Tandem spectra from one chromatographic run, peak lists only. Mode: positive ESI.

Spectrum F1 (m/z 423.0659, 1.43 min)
365.106;100
203.054;15
185.043;12

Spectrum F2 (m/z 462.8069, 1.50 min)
462.807;100
426.836;55
424.783;23
426.786;17
282.840;17
392.840;8
424.996;8
444.694;7
172.845;6
444.793;6

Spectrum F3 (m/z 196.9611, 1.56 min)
98.985;100
80.948;98
196.961;82
178.914;11

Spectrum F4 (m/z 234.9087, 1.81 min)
234.911;100
80.947;42
177.027;16
82.947;8
216.940;5
88.868;2

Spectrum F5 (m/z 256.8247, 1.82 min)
238.929;100
80.947;54
138.907;50
124.042;41
82.945;37
218.871;37
210.853;30
198.859;23
224.986;20
238.837;20

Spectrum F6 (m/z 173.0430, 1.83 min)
136.931;100
140.954;39
154.966;14
116.072;14
94.960;11
118.922;10
108.079;5
128.985;5
82.063;5

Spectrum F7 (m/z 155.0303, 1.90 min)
110.975;100
64.998;89
128.987;72
55.018;64
100.991;46
56.966;17
63.043;10
87.009;8
66.984;6
101.998;6

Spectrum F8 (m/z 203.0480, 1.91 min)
85.028;100
139.023;41
94.997;32
129.041;17
157.034;15
113.020;13
113.009;12
135.002;10
51.006;7
126.090;6

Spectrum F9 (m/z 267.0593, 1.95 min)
162.995;100
158.907;94
167.994;91
130.991;71
164.923;53
136.934;48
135.002;46
154.985;45
174.987;40
96.920;34

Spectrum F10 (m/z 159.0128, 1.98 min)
113.009;100
68.983;82
69.018;63
68.969;31
94.998;27
136.931;27
56.966;24
98.984;24
80.975;16
80.947;11

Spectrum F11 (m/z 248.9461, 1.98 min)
248.946;100
203.040;28
175.045;15
159.012;11
176.948;11
230.993;9
201.012;7
175.071;1
176.975;1
204.761;1

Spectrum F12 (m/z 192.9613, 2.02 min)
135.003;100
192.962;95
174.991;34
80.947;28
161.001;27
146.961;11
184.914;11
99.004;9
120.955;5
174.939;4

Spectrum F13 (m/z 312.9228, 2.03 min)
312.919;100
222.889;58
294.936;19
276.943;10
196.862;7
274.832;7
276.981;6
294.875;5
235.082;4
276.826;3

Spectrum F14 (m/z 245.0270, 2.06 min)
226.963;100
245.026;75
80.947;59
112.041;22
206.995;12
225.040;5
227.743;5
208.944;3

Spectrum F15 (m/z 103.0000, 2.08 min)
84.960;100
102.999;21

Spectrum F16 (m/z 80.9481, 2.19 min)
80.948;100
80.973;21
81.017;15

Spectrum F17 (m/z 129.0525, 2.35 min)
68.998;100
84.959;14
97.006;14
87.005;7

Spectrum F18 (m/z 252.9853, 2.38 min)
206.982;100
136.933;37
188.971;21
163.977;18
216.901;13
216.874;12
148.951;10
234.986;9
170.989;8
68.995;7

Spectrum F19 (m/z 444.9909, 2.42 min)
252.964;100
278.976;24
340.976;20
260.965;19
234.988;17
338.996;16
236.969;15
394.893;14
208.972;11
98.919;11

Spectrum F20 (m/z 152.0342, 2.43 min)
152.035;100
135.932;2
143.069;1

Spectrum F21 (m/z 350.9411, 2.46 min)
158.911;100
246.927;25
277.868;18
254.846;16
164.922;15
252.963;14
304.881;14
148.952;14
131.000;14
191.993;13

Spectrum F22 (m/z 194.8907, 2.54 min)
194.890;100
127.949;8
176.958;7
176.875;7
185.904;3
98.984;2
175.017;1
177.096;1
176.939;1

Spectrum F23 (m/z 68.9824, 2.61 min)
68.982;100
59.970;78
60.010;3

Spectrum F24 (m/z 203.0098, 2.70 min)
156.980;100
110.976;61
138.970;55
166.994;34
152.978;32
170.986;19
66.984;19
136.984;18
148.921;18
113.075;17

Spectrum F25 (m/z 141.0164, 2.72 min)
122.942;100
94.963;50
70.981;48
95.001;46
95.033;44
76.997;43
108.977;26
122.914;25
58.953;24
82.941;23

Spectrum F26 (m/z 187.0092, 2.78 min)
136.932;100
169.001;90
98.993;67
68.983;47
141.006;38
168.957;25
140.968;19
140.951;17
112.079;17
124.960;15

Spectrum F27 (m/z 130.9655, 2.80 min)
84.960;100
130.966;23
88.002;4

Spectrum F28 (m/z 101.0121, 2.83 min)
68.982;100
56.966;17
73.030;11
70.937;5
59.048;5

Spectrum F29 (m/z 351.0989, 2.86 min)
203.023;100
143.001;26
98.974;20
187.028;10
185.015;8
247.049;8
158.997;7

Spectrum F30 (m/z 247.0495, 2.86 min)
143.001;100
100.991;85
98.976;64
56.964;33
114.926;24
158.998;24
112.993;23
142.948;19
99.984;19
124.987;18

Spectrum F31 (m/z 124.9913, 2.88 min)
81.002;100
75.003;45
77.017;26
90.996;24
92.976;20
74.928;19
60.972;18
124.993;18
107.028;15
60.986;14

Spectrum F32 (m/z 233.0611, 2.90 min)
105.013;100
191.052;56
147.022;55
189.030;52
128.943;45
131.037;45
69.033;41
124.989;36
185.000;34
60.984;33

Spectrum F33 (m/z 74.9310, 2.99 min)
74.932;100
75.002;15
75.044;14
74.976;2
75.094;1

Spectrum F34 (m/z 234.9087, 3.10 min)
234.907;100
80.950;11
142.919;10
136.929;8
216.967;5
216.985;5
175.007;3
170.858;1

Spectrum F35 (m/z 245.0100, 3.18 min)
194.972;100
194.862;37
208.988;33
226.866;26
168.136;20
212.978;19
167.015;16
226.908;15
140.147;15
178.943;13

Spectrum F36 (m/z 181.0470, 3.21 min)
181.047;100
134.943;59
84.960;56
162.936;50
162.947;39
154.031;27
143.006;23
149.022;22
165.013;19
162.999;18

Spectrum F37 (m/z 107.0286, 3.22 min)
107.028;100
89.042;58
74.930;20
75.026;10
97.959;8
89.014;6
59.028;5
77.018;5
75.004;5
105.010;3

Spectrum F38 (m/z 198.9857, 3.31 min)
198.985;100
166.961;61
180.947;38
180.918;19
58.065;19
180.879;13
126.089;11
180.992;8
181.022;6
134.936;4

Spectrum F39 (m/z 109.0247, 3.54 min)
109.025;100
76.928;36
90.979;27
79.014;19
76.997;14
84.959;10
58.952;5
107.005;3
69.995;1

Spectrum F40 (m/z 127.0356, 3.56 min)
127.035;100
109.023;33
95.007;11
104.934;8
76.928;6
62.981;6
94.973;5
88.952;3
70.978;2

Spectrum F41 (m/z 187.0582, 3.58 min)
136.932;100
118.922;25
187.056;21
122.951;18
154.973;10
138.980;10
168.996;10
56.963;10
155.002;9
76.929;9

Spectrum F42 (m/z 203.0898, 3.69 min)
152.981;100
171.064;60
170.991;31
138.963;26
203.088;26
134.946;24
122.969;23
154.949;19
166.992;17
184.871;13

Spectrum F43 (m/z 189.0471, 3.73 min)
84.960;100
114.971;39
125.028;24
86.975;22
56.965;14
120.955;9
170.943;9
152.980;8
143.039;6
138.922;6

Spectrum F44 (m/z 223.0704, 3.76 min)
163.037;100
84.959;48
113.019;35
120.956;29
190.948;28
145.029;24
152.903;23
187.094;23
76.964;22
118.984;20

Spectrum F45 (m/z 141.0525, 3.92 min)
76.927;100
79.013;93
82.945;59
122.993;35
55.054;30
94.964;29
78.984;29
122.944;27
80.945;23
98.060;22

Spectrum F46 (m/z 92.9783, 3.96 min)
75.002;100
60.986;82
74.931;73
60.951;53
84.960;5
62.989;4
76.928;3
63.001;3
74.973;3

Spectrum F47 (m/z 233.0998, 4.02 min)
233.100;100
201.006;14
214.919;9
152.966;5
196.975;4
207.889;4
218.881;4
214.869;4
198.944;4
231.056;3

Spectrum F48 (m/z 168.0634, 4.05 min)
168.063;100
136.929;11
150.991;4
149.955;4
136.024;2
139.964;2
150.039;1
105.951;1

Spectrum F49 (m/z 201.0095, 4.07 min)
136.932;100
84.959;25
111.014;15
118.924;13
137.928;12
168.961;10
140.950;9
140.982;8
140.961;8
164.960;8

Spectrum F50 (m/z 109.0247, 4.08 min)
109.024;100
79.012;22
90.980;11
76.929;11
107.007;8
83.083;7
95.007;2
84.961;2

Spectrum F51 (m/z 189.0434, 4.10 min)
84.960;100
56.964;20
143.037;13
70.978;11
134.943;9
116.934;8
85.025;7
189.041;6
152.982;6
98.984;6

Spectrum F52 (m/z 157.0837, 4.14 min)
120.915;100
74.932;79
69.069;74
157.085;63
56.963;52
92.945;48
108.969;33
92.902;30
92.973;28
137.937;27

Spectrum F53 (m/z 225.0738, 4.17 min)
225.074;100
188.933;90
192.942;80
121.023;67
132.886;60
163.920;54
148.986;44
84.960;39
206.896;38
160.871;27

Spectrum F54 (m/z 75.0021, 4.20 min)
75.002;100
65.975;11

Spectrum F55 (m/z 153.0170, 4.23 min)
88.953;100
122.968;73
120.953;39
75.002;37
102.945;29
116.931;28
104.957;27
136.039;25
117.934;23
90.993;20

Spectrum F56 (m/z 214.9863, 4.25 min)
136.931;100
196.988;20
168.983;18
56.965;13
84.959;11
122.975;10
150.969;10
124.992;9
118.921;7
169.059;7

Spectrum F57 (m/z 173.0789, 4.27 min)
85.028;100
124.965;98
136.931;81
154.973;50
140.953;31
106.953;23
122.950;18
84.959;13
118.919;11
117.037;11

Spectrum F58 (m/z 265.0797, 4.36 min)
199.894;100
246.898;64
149.032;63
217.883;62
98.975;60
196.857;41
200.969;40
196.940;37
176.906;31
161.951;31

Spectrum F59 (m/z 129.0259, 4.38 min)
84.959;100
100.933;48
97.004;46
85.024;29
85.014;26
111.078;18
109.025;16
96.936;12
110.952;12
76.997;9

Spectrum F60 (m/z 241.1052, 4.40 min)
241.104;100
145.041;91
194.957;54
143.041;53
222.914;47
181.017;43
153.085;40
172.932;38
137.060;36
164.947;31

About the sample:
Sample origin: Mus musculus
MS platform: 6545 Q-TOF LC/MS
Run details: health: ARDS (acute respiratory distress syndrome); latitude and longitude as deposited: 40.00 N, 83.02 W; extract: chloroform-methanol-water (1:3:1); material: bronchoalveolar lavage fluid; treatment: IL-4 engineered extracellular vesicles
Study: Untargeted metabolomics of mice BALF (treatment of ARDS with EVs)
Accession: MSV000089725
